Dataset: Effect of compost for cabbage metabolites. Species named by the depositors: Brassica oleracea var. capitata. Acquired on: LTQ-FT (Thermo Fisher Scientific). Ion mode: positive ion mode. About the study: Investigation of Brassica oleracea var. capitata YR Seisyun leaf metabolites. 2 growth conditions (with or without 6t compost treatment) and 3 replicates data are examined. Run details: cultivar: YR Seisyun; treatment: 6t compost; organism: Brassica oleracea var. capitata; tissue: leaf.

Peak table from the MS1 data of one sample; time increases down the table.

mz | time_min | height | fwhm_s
1080.890 | 2.61 | 2.1e4 | 8
1120.731 | 2.61 | 1.8e4 | 6
657.267 | 2.61 | 1.7e4 | 9
405.451 | 2.61 | 1.6e4 | 6
153.999 | 2.61 | 1.5e4 | 6
818.397 | 2.61 | 1.5e4 | 15
203.096 | 2.61 | 1.4e4 | 8
154.998 | 2.61 | 1.3e4 | 8
818.369 | 2.61 | 1.2e4 | 6
562.345 | 2.61 | 1.1e4 | 18
1217.518 | 2.61 | 1.1e4 | 15
405.205 | 2.61 | 9.7e3 | 13
1495.812 | 2.61 | 9.1e3 | 15
550.836 | 2.61 | 8.3e3 | 27
1125.544 | 2.61 | 8.2e3 | 32
580.274 | 2.61 | 8.1e3 | 13
1118.651 | 2.61 | 7.0e3 | 17
154.997 | 2.64 | 8.7e3 | 11
267.952 | 2.73 | 1.3e4 | 15
609.238 | 2.86 | 3.9e4 | 10
810.338 | 2.86 | 2.8e4 | 6
154.001 | 2.86 | 2.3e4 | 6
405.212 | 2.86 | 2.1e4 | 8
307.989 | 2.86 | 1.2e4 | 9
309.986 | 2.86 | 9.9e3 | 10
611.278 | 2.86 | 9.7e3 | 10
117.590 | 2.86 | 8.9e3 | 17
811.901 | 2.92 | 1.7e4 | 9
822.412 | 2.92 | 8.3e3 | 16
540.612 | 2.96 | 4.2e4 | 7
812.422 | 2.96 | 2.5e4 | 12
810.342 | 2.96 | 2.2e4 | 6
309.986 | 2.96 | 1.2e4 | 9
153.998 | 2.96 | 1.0e4 | 7
1102.773 | 2.96 | 7.9e3 | 7
154.997 | 2.96 | 7.6e3 | 9
154.999 | 2.96 | 7.3e3 | 17
1141.661 | 2.96 | 7.3e3 | 35
540.612 | 3.09 | 3.6e4 | 6
312.998 | 3.09 | 2.9e4 | 6
